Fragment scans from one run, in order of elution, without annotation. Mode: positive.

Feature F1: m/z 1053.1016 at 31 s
  922.011: 1000
  923.012: 188
  132.103: 133
  924.013: 62
  296.996: 59
  279.962: 57
  873.143: 57
  813.164: 50
  112.898: 46
  121.064: 46
  322.061: 41

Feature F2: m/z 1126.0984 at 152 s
  205.098: 1000
  188.071: 623
  922.003: 291
  189.074: 159
  206.103: 128
  923.015: 75
  146.059: 74
  144.080: 73
  497.323: 70
  824.079: 70
  943.989: 70
  243.055: 69
  207.104: 66
  159.025: 63
  409.210: 62
  1107.006: 62
  160.097: 55
  171.871: 55
  227.072: 55
  939.171: 53
  167.148: 52
  842.146: 52
  159.093: 50
  571.026: 48
  307.105: 46
  290.076: 42
  763.294: 42
  927.323: 42

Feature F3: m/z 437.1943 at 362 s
  437.193: 1000
  303.118: 123
  190.059: 109
  211.016: 94
  202.100: 87
  337.042: 82
  239.927: 76
  126.099: 74
  135.079: 74
  239.056: 69
  292.206: 69
  339.224: 69
  158.930: 68
  84.079: 65
  119.083: 65
  239.096: 65
  248.989: 65
  224.040: 64
  393.224: 64
  155.091: 62
  269.018: 62
  382.960: 62
  155.069: 60
  272.089: 60
  369.168: 58
  391.142: 58
  419.292: 58
  184.081: 56
  251.080: 56
  305.115: 56
  97.990: 54
  274.112: 54
  220.024: 53
  220.968: 53
  324.218: 53
  107.051: 51

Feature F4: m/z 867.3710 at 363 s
  453.168: 1000
  454.174: 439
  455.178: 156
  184.076: 137
  204.043: 135
  298.269: 121
  481.073: 119
  148.850: 115
  428.216: 108
  438.189: 108
  685.255: 105
  449.380: 103
  276.087: 96
  753.698: 96
  345.299: 92
  454.241: 91
  334.797: 89
  628.976: 89
  551.003: 85
  302.047: 83
  774.738: 83
  366.138: 82
  281.047: 80
  746.158: 80
  685.963: 78
  690.724: 78
  287.004: 75
  430.919: 75
  449.153: 75
  745.214: 75
  551.843: 73
  695.765: 73
  563.815: 71
  795.928: 69
  394.072: 68
  675.988: 68

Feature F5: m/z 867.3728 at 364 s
  453.168: 1000
  454.173: 301
  455.166: 169
  437.198: 109
  456.169: 71
  605.544: 59
  468.190: 56
  325.676: 53
  136.028: 51
  135.933: 48
  567.157: 48
  157.143: 47
  452.673: 47
  340.217: 46
  442.990: 44
  193.122: 43

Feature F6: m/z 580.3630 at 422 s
  184.075: 1000
  299.960: 182
  195.069: 178
  197.073: 159
  371.166: 159
  80.943: 152
  503.209: 152
  442.303: 135
  81.034: 133
  303.053: 133
  439.301: 131
  133.042: 126
  339.183: 124
  374.354: 122
  383.228: 117
  135.005: 115
  286.946: 115
  443.843: 115
  264.273: 105
  388.061: 105
  162.055: 103
  316.929: 103
  359.018: 103
  482.303: 103
  440.870: 100
  486.201: 100
  132.985: 91
  160.815: 91
  469.296: 91
  578.450: 91
  411.234: 86
  429.957: 86
  513.004: 86
  95.090: 82
  275.123: 82
  356.923: 82

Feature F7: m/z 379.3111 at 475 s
  379.313: 1000
  182.082: 241
  195.093: 148
  125.007: 124
  183.088: 122
  105.072: 111
  187.149: 111
  147.119: 109
  292.294: 107
  255.124: 106
  295.221: 106
  86.061: 104
  223.127: 104
  235.126: 104
  209.112: 101
  138.057: 99
  170.085: 99
  353.364: 99
  193.060: 98
  184.070: 94
  298.248: 93
  377.309: 93
  151.082: 90
  260.037: 88
  93.069: 86
  165.131: 86
  323.123: 86
  185.085: 83
  274.128: 81
  232.076: 80
  184.089: 78
  276.156: 78
  343.230: 78
  189.140: 77
  208.818: 73
  339.223: 73

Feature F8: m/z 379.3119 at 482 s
  379.312: 1000
  184.077: 144
  183.090: 132
  116.003: 114
  110.976: 111
  87.110: 109
  214.212: 109
  182.082: 97
  129.046: 88
  81.070: 84
  86.096: 84
  258.181: 84
  343.226: 84
  299.165: 82
  254.109: 79
  265.194: 78
  195.097: 76
  223.124: 76
  124.073: 70
  264.268: 70
  169.073: 64
  281.200: 64
  333.336: 64
  242.034: 61
  197.109: 55
  253.197: 55
  334.284: 52
  324.755: 51
  229.979: 46
  47.929: 45
  338.210: 42
  229.166: 37

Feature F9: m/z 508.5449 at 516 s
  508.547: 1000
  296.137: 70
  144.063: 66
  226.159: 64
  202.113: 60
  177.117: 58
  184.072: 58
  291.116: 58
  79.054: 57
  367.402: 56
  211.214: 53
  168.046: 52
  506.339: 52
  272.941: 51
  271.194: 48
  95.086: 47
  326.340: 45
  151.168: 44
  228.086: 44
  223.106: 43
  469.356: 43
  284.296: 42
  505.307: 42
  112.079: 41
  256.268: 41
  264.269: 39
  350.281: 37
  363.374: 37
  413.394: 37
  415.146: 36
  449.276: 36
  452.355: 36
  466.303: 36
  496.086: 33
  462.914: 32
  420.921: 31

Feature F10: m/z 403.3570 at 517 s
  219.210: 1000
  105.071: 965
  255.203: 914
  247.242: 879
  161.128: 871
  182.086: 811
  93.068: 698
  131.091: 681
  385.347: 681
  95.082: 638
  184.074: 621
  147.082: 604
  109.102: 586
  200.233: 578
  213.166: 569
  86.098: 561
  109.122: 535
  387.325: 535
  107.051: 526
  120.078: 526
  133.101: 526
  179.085: 517
  203.174: 509
  216.084: 509
  226.028: 509
  239.179: 509
  329.287: 509
  171.136: 500
  107.086: 491
  148.078: 491
  160.122: 491
  173.129: 491
  241.203: 474
  245.202: 466
  174.156: 457
  193.152: 457

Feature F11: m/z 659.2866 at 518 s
  659.283: 1000
  184.077: 277
  583.244: 273
  124.090: 153
  181.064: 148
  639.307: 135
  155.202: 133
  386.167: 127
  125.080: 123
  624.237: 123
  342.658: 118
  614.728: 118
  535.393: 116
  79.052: 114
  600.402: 114
  514.426: 110
  283.283: 105
  405.281: 105
  582.250: 105
  298.017: 101
  520.508: 101
  551.314: 101
  580.373: 101
  264.272: 97
  353.274: 97
  556.394: 97
  189.126: 92
  308.296: 92
  524.124: 92
  419.258: 90
  433.326: 90
  526.202: 88
  584.245: 88
  604.593: 86
  588.388: 84
  528.306: 82

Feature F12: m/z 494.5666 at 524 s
  494.564: 1000
  184.074: 169
  137.015: 111
  104.071: 102
  307.115: 99
  264.279: 98
  391.251: 96
  88.079: 94
  196.125: 94
  203.135: 91
  127.080: 83
  294.310: 81
  257.262: 80
  251.079: 76
  181.014: 73
  409.221: 73
  492.542: 72
  466.174: 68
  290.174: 65
  253.292: 63
  481.365: 63
  306.272: 62
  242.248: 57
  299.237: 54
  442.868: 52
  479.367: 52
  460.449: 42
  251.051: 41
  389.378: 37

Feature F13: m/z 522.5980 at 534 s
  522.597: 1000
  124.117: 127
  149.090: 122
  345.225: 122
  380.234: 114
  270.312: 98
  445.222: 98
  377.131: 96
  121.104: 94
  80.948: 91
  282.278: 91
  451.324: 89
  140.068: 88
  167.055: 86
  237.163: 86
  465.350: 86
  184.073: 84
  264.270: 84
  324.114: 83
  106.050: 81
  277.012: 81
  443.386: 81
  467.325: 81
  250.160: 79
  496.352: 79
  175.041: 76
  251.010: 76
  292.842: 76
  502.464: 76
  341.306: 75
  412.691: 71
  459.422: 70
  520.650: 65
  407.313: 60
  467.381: 60
  335.266: 56

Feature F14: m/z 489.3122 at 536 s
  489.314: 1000
  201.052: 111
  124.091: 71
  193.088: 64
  313.268: 62
  240.734: 58
  307.007: 55
  283.234: 52
  166.093: 51
  473.347: 51
  171.100: 48
  487.288: 46
  205.077: 45
  235.092: 43
  369.343: 43
  411.198: 41
  192.087: 40
  346.279: 40
  354.097: 40
  267.894: 39
  406.848: 37
  487.327: 37
  373.170: 35
  486.512: 35
  393.685: 33
  402.378: 32
  142.944: 27
  433.381: 25
  447.199: 23

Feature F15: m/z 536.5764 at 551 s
  536.574: 1000
  285.296: 105
  281.303: 94
  284.293: 90
  280.264: 56
  284.340: 56
  311.288: 54
  397.372: 53
  145.067: 52
  157.018: 51
  283.281: 50
  532.216: 50
  266.291: 49
  366.374: 49
  184.074: 49
  250.261: 48
  299.292: 45
  167.060: 44
  199.135: 44
  397.414: 44
  88.077: 43
  256.258: 42
  343.108: 41
  85.101: 40
  153.080: 40
  515.984: 40
  235.120: 39
  474.408: 39
  163.071: 38
  337.268: 38
  534.562: 38
  175.088: 37
  264.269: 37
  520.523: 37
  363.234: 37
  270.118: 36

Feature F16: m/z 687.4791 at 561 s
  687.477: 1000
  184.076: 372
  685.437: 293
  684.458: 219
  685.534: 185
  237.216: 171
  177.061: 164
  389.237: 157
  335.215: 152
  111.114: 150
  319.222: 148
  561.503: 146
  671.585: 146
  339.282: 139
  367.234: 136
  291.174: 134
  547.489: 134
  165.121: 132
  367.325: 132
  628.412: 132
  293.206: 129
  497.344: 129
  85.066: 127
  567.336: 125
  685.967: 122
  228.168: 120
  318.211: 120
  644.479: 113
  669.454: 113
  256.192: 111
  550.461: 111
  599.409: 111
  150.106: 109
  238.159: 109
  253.090: 109
  349.192: 109

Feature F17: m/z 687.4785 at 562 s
  687.480: 1000
  685.451: 435
  184.073: 213
  549.524: 170
  314.167: 156
  315.285: 156
  532.413: 154
  113.086: 151
  389.248: 151
  328.354: 149
  546.383: 147
  113.838: 142
  178.100: 142
  416.065: 142
  561.310: 140
  126.020: 135
  399.250: 135
  374.199: 132
  390.225: 132
  230.117: 130
  140.066: 128
  333.213: 128
  351.204: 128
  401.218: 128
  263.236: 125
  310.184: 125
  351.178: 123
  621.525: 123
  125.089: 121
  311.288: 121
  366.252: 121
  481.352: 121
  98.988: 118
  269.964: 118
  523.479: 118
  185.075: 116

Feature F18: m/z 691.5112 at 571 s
  691.512: 1000
  184.073: 599
  689.490: 492
  185.074: 391
  186.078: 327
  688.492: 270
  353.229: 246
  551.499: 231
  325.081: 217
  502.331: 186
  553.529: 177
  221.142: 174
  166.172: 169
  552.512: 165
  577.538: 165
  409.253: 160
  247.245: 148
  182.147: 143
  409.318: 141
  123.898: 138
  380.056: 138
  227.124: 136
  367.303: 136
  502.491: 136
  147.126: 134
  445.255: 134
  101.058: 131
  264.268: 131
  280.291: 129
  397.373: 129
  687.515: 129
  493.354: 126
  569.578: 126
  549.475: 122
  551.304: 119
  651.549: 119

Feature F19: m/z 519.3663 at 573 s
  519.364: 1000
  259.246: 608
  330.060: 592
  349.177: 584
  165.118: 577
  185.072: 577
  270.316: 577
  83.063: 546
  167.142: 539
  107.086: 523
  175.154: 477
  363.268: 477
  365.332: 477
  161.140: 469
  174.059: 461
  367.943: 461
  299.241: 454
  339.290: 454
  517.328: 454
  297.226: 446
  338.345: 438
  136.083: 431
  489.687: 431
  159.090: 408
  389.107: 408
  397.354: 408
  417.307: 408
  478.408: 400
  424.735: 392
  168.048: 369
  284.141: 369
  384.334: 369
  402.346: 369
  341.295: 362
  472.423: 354
  478.461: 354

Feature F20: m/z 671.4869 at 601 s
  671.485: 1000
  669.472: 189
  311.302: 161
  399.230: 146
  107.088: 126
  122.112: 115
  333.198: 113
  283.263: 106
  428.203: 106
  207.166: 103
  269.201: 101
  133.090: 100
  265.272: 100
  624.502: 98
  631.611: 98
  607.437: 96
  252.271: 95
  389.237: 93
  81.028: 91
  135.070: 91
  332.948: 90
  391.243: 90
  425.398: 90
  184.068: 86
  184.124: 86
  251.205: 86
  481.347: 86
  223.133: 85
  225.163: 85
  489.383: 85
  628.367: 85
  649.637: 85
  123.116: 83
  467.368: 83
  282.278: 81
  381.231: 81

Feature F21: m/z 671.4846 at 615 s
  669.468: 1000
  671.486: 766
  227.128: 241
  146.985: 193
  634.511: 175
  489.380: 170
  391.251: 159
  97.099: 155
  383.181: 150
  501.368: 150
  85.103: 146
  91.057: 146
  311.305: 144
  244.206: 139
  171.094: 137
  334.204: 135
  335.219: 135
  241.138: 133
  303.225: 130
  333.207: 130
  342.309: 128
  81.046: 124
  255.009: 124
  621.950: 124
  529.347: 122
  228.122: 119
  651.656: 119
  121.102: 117
  314.290: 117
  321.241: 115
  330.320: 115
  340.304: 115
  265.275: 113
  385.344: 113
  668.471: 113
  669.619: 113

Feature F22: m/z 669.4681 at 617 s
  264.271: 1000
  265.272: 597
  669.467: 445
  282.278: 362
  227.129: 286
  283.261: 279
  619.619: 221
  667.604: 219
  283.283: 212
  252.274: 173
  151.112: 154
  315.193: 154
  356.266: 154
  265.191: 152
  146.984: 150
  212.241: 147
  275.199: 147
  630.611: 143
  117.091: 136
  665.469: 134
  249.159: 131
  266.277: 131
  309.282: 124
  87.069: 122
  227.175: 122
  311.297: 122
  611.388: 122
  311.264: 120
  613.360: 120
  339.292: 115
  480.380: 115
  247.245: 113
  439.165: 113
  441.213: 113
  665.557: 113
  109.103: 111

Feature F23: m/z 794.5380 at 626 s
  184.075: 1000
  146.984: 385
  611.463: 298
  736.450: 285
  164.012: 270
  606.559: 234
  605.573: 231
  612.461: 231
  612.500: 224
  725.555: 219
  464.241: 198
  605.533: 198
  650.513: 198
  605.547: 193
  614.494: 190
  653.564: 188
  735.459: 185
  95.991: 182
  594.355: 175
  137.099: 172
  158.970: 167
  86.098: 165
  213.161: 162
  221.113: 162
  173.158: 159
  792.567: 159
  222.110: 154
  265.269: 154
  651.526: 152
  283.261: 149
  315.190: 149
  486.302: 146
  753.496: 146
  159.113: 144
  589.545: 144
  216.930: 141

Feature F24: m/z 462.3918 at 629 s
  462.395: 1000
  334.277: 544
  420.345: 538
  90.981: 500
  421.339: 456
  155.017: 424
  324.704: 418
  87.976: 386
  324.117: 354
  230.996: 329
  242.282: 310
  256.297: 291
  412.194: 285
  459.473: 285
  337.176: 279
  460.458: 279
  184.170: 260
  154.083: 247
  209.076: 240
  190.106: 234
  396.280: 228
  459.993: 190
  107.037: 184
  347.140: 171
  426.350: 165
  272.918: 158

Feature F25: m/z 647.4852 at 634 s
  647.487: 1000
  645.472: 772
  264.267: 267
  333.223: 130
  392.294: 109
  334.207: 108
  333.199: 107
  644.523: 104
  391.247: 103
  335.224: 95
  421.835: 91
  225.106: 90
  313.267: 84
  185.083: 81
  413.297: 81
  109.101: 75
  358.134: 75
  109.072: 74
  355.782: 74
  508.372: 74
  97.105: 73
  262.256: 73
  265.172: 73
  533.368: 73
  644.450: 73
  131.087: 71
  184.082: 71
  315.275: 70
  336.205: 69
  545.357: 69
  642.664: 69
  277.069: 68
  482.316: 68
  563.404: 68
  528.545: 66
  252.278: 65

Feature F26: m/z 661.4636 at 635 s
  661.464: 1000
  489.352: 337
  124.085: 238
  405.222: 197
  561.337: 188
  658.567: 177
  177.116: 158
  396.323: 158
  363.166: 156
  282.350: 149
  155.143: 147
  419.233: 145
  507.403: 145
  310.197: 140
  96.090: 132
  650.345: 132
  264.275: 127
  554.430: 127
  593.495: 127
  283.283: 125
  490.361: 123
  215.123: 121
  475.298: 121
  371.232: 117
  618.523: 117
  144.065: 114
  281.302: 114
  602.443: 114
  333.213: 108
  400.815: 108
  437.178: 108
  484.390: 108
  646.619: 108
  469.372: 106
  613.570: 106
  658.430: 106

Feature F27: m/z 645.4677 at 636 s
  645.468: 1000
  264.271: 176
  333.200: 119
  389.228: 114
  294.213: 90
  334.202: 90
  643.585: 81
  280.261: 75
  335.228: 70
  240.237: 68
  95.086: 66
  336.209: 64
  643.323: 63
  249.217: 62
  643.526: 62
  87.046: 61
  125.096: 61
  313.271: 61
  594.571: 60
  303.786: 59
  496.373: 59
  331.194: 58
  155.101: 57
  137.066: 55
  195.001: 55
  391.242: 55
  429.425: 55
  468.416: 55
  476.947: 55
  507.358: 55
  147.007: 54
  121.103: 53
  392.281: 53
  241.193: 52
  277.207: 52
  371.247: 52

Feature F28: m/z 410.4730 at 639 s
  410.474: 1000
  408.323: 131
  85.101: 93
  122.073: 92
  165.118: 92
  216.120: 90
  253.109: 89
  280.078: 89
  214.262: 87
  271.319: 87
  235.099: 81
  293.193: 81
  224.088: 80
  275.335: 77
  242.279: 71
  408.446: 66
  184.073: 65
  186.222: 65
  408.362: 64
  252.269: 62
  267.134: 61
  370.208: 58
  276.319: 55
  378.376: 55
  273.169: 52
  357.168: 50
  265.272: 47
  158.191: 38

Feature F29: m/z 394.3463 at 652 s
  394.348: 1000
  296.158: 142
  223.954: 138
  157.058: 127
  192.082: 127
  195.091: 111
  281.154: 111
  168.107: 106
  387.447: 106
  135.005: 104
  171.126: 102
  249.165: 100
  309.142: 100
  335.223: 100
  333.224: 98
  337.231: 98
  130.062: 94
  391.188: 94
  134.101: 92
  264.286: 92
  392.325: 92
  216.143: 88
  296.188: 88
  322.256: 86
  351.156: 83
  254.134: 81
  284.302: 79
  392.396: 79
  237.111: 75
  262.093: 69
  379.304: 65
  232.079: 61
  150.033: 58
  352.304: 58
  206.083: 56
  340.191: 56

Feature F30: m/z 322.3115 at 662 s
  322.312: 1000
  97.054: 298
  320.314: 162
  320.169: 143
  110.064: 138
  318.151: 136
  97.077: 134
  137.110: 132
  236.148: 130
  264.270: 128
  138.099: 125
  216.140: 125
  212.126: 121
  192.038: 117
  152.140: 115
  182.072: 109
  238.135: 109
  238.110: 106
  203.146: 98
  254.163: 96
  320.191: 94
  198.132: 91
  161.087: 89
  223.121: 89
  222.193: 81
  214.116: 77
  217.132: 74
  240.127: 70
  208.166: 51
  205.018: 49

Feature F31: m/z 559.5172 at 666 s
  559.521: 1000
  556.582: 220
  557.582: 124
  272.043: 122
  188.842: 118
  350.233: 116
  109.076: 112
  81.068: 108
  418.360: 108
  97.105: 104
  242.771: 104
  264.280: 104
  135.121: 94
  282.278: 94
  384.339: 92
  507.343: 92
  282.318: 90
  322.342: 88
  515.430: 86
  134.090: 84
  303.216: 84
  162.904: 82
  345.214: 74
  285.275: 72
  499.289: 72
  518.408: 70
  522.553: 66
  555.548: 56

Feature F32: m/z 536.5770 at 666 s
  536.584: 1000
  282.280: 688
  264.265: 220
  283.286: 148
  281.293: 130
  284.296: 127
  193.999: 111
  247.077: 106
  237.973: 102
  423.417: 102
  534.561: 98
  168.046: 97
  354.360: 95
  437.206: 95
  534.517: 94
  147.022: 92
  282.232: 92
  283.318: 91
  252.878: 88
  253.274: 86
  533.543: 86
  270.311: 83
  97.101: 81
  85.097: 80
  492.553: 78
  312.114: 77
  499.200: 77
  265.282: 75
  523.003: 75
  212.236: 73
  436.508: 73
  254.280: 72
  255.121: 72
  256.259: 72
  518.354: 72
  382.786: 70

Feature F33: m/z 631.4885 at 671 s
  629.471: 1000
  631.493: 156
  628.638: 151
  186.090: 125
  176.066: 117
  570.509: 113
  330.913: 106
  262.747: 103
  264.309: 101
  151.109: 100
  571.444: 100
  231.202: 98
  335.274: 98
  339.290: 93
  498.516: 92
  243.220: 88
  497.270: 88
  221.116: 85
  195.097: 84
  265.208: 84
  319.224: 84
  354.382: 84
  472.665: 84
  162.998: 82
  250.252: 82
  595.310: 82
  615.554: 82
  465.390: 77
  629.645: 76
  258.907: 74
  375.243: 74
  515.894: 74
  485.364: 72
  351.246: 71
  396.111: 71
  443.308: 71

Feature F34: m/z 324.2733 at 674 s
  324.274: 1000
  99.013: 304
  113.027: 119
  153.115: 100
  112.022: 95
  322.299: 93
  173.074: 90
  128.057: 86
  158.069: 84
  90.977: 82
  200.095: 79
  100.022: 75
  156.081: 74
  248.131: 74
  104.011: 67
  160.087: 67
  124.089: 66
  240.146: 66
  265.127: 63
  158.957: 62
  250.123: 52
  266.212: 51
  279.158: 47
  107.107: 33
  183.023: 33
  286.129: 33
  120.085: 31

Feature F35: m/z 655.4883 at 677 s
  655.488: 1000
  590.497: 98
  588.526: 97
  283.337: 94
  610.345: 88
  521.420: 84
  240.019: 80
  314.223: 80
  589.536: 75
  588.564: 70
  150.133: 69
  340.284: 69
  320.221: 67
  395.038: 67
  247.245: 65
  383.239: 65
  107.086: 62
  280.260: 62
  339.281: 62
  212.047: 61
  542.486: 61
  293.209: 60
  361.266: 60
  555.611: 60
  481.268: 58
  356.311: 57
  230.015: 56
  175.151: 55
  653.838: 55
  317.212: 53
  653.675: 53
  490.320: 52
  205.157: 51
  557.412: 51
  209.082: 50
  634.536: 50

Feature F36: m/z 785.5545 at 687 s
  184.074: 1000
  185.073: 136
  785.555: 130
  723.490: 112
  782.589: 102
  146.982: 94
  599.502: 76
  783.665: 71
  783.579: 69
  491.361: 58
  577.527: 58
  131.087: 55
  157.123: 54
  683.592: 54
  162.969: 53
  781.540: 52
  184.215: 50
  209.078: 49
  569.582: 49
  711.041: 49
  727.528: 49
  185.992: 47
  330.164: 47
  598.488: 47
  660.422: 47
  336.220: 46
  768.561: 44
  500.345: 43
  647.500: 43
  275.196: 42
  518.343: 42
  725.532: 42
  146.861: 42
  443.340: 42
  658.620: 42
  780.740: 42

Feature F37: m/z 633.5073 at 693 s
  631.492: 1000
  633.510: 835
  630.481: 371
  264.272: 317
  280.271: 222
  176.060: 191
  337.268: 178
  319.221: 175
  363.336: 170
  630.376: 167
  133.102: 155
  339.282: 155
  228.910: 150
  292.818: 147
  317.205: 147
  215.994: 144
  281.254: 144
  295.218: 144
  250.220: 137
  313.273: 137
  351.258: 137
  222.196: 131
  621.431: 131
  313.337: 129
  213.930: 126
  341.310: 126
  631.609: 126
  134.016: 124
  430.927: 124
  474.976: 124
  631.393: 121
  106.077: 119
  216.921: 119
  268.308: 119
  244.966: 116
  283.281: 116

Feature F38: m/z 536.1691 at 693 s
  299.062: 1000
  299.303: 608
  264.272: 548
  280.268: 332
  282.279: 330
  417.023: 281
  359.027: 264
  533.559: 264
  281.288: 262
  520.519: 229
  301.064: 226
  190.027: 204
  415.043: 199
  504.111: 199
  147.068: 193
  232.912: 191
  281.094: 191
  281.055: 188
  419.039: 188
  534.600: 188
  534.553: 180
  265.276: 174
  300.070: 174
  518.494: 174
  263.876: 169
  468.995: 169
  254.296: 166
  323.002: 163
  521.876: 163
  416.032: 161
  82.944: 158
  529.281: 158
  208.973: 153
  362.011: 153
  262.262: 150
  283.314: 150

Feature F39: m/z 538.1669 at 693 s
  536.577: 1000
  282.282: 599
  262.253: 268
  264.273: 236
  270.318: 207
  299.065: 177
  240.097: 157
  281.052: 134
  477.353: 130
  326.971: 127
  284.303: 120
  241.006: 119
  300.064: 119
  121.900: 117
  518.510: 117
  85.066: 114
  283.282: 114
  514.157: 114
  188.121: 112
  518.575: 112
  256.258: 109
  149.049: 107
  167.064: 107
  285.218: 107
  282.310: 105
  504.503: 105
  535.652: 104
  467.442: 102
  218.822: 100
  124.936: 95
  196.117: 92
  344.978: 92
  389.068: 92
  150.043: 90
  297.089: 89
  415.320: 89

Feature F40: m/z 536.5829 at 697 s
  264.273: 1000
  282.282: 877
  283.281: 738
  262.249: 636
  324.357: 476
  533.553: 471
  282.314: 465
  284.296: 455
  265.273: 422
  354.344: 358
  82.066: 353
  254.280: 342
  284.034: 342
  151.043: 337
  279.180: 337
  507.570: 326
  534.208: 326
  256.273: 321
  132.989: 316
  262.308: 310
  329.973: 310
  492.542: 310
  97.103: 300
  381.188: 294
  499.403: 294
  174.883: 284
  441.234: 284
  465.497: 284
  121.100: 278
  521.299: 278
  221.089: 267
  416.041: 262
  324.289: 257
  285.309: 251
  245.196: 246
  321.157: 246

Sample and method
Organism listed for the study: Homo sapiens
MS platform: maXis
Preparation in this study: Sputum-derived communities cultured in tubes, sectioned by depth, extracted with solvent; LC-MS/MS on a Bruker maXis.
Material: sputum culture section
Data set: 3D WinCF Tubes
Keywords: cystic fibrosis
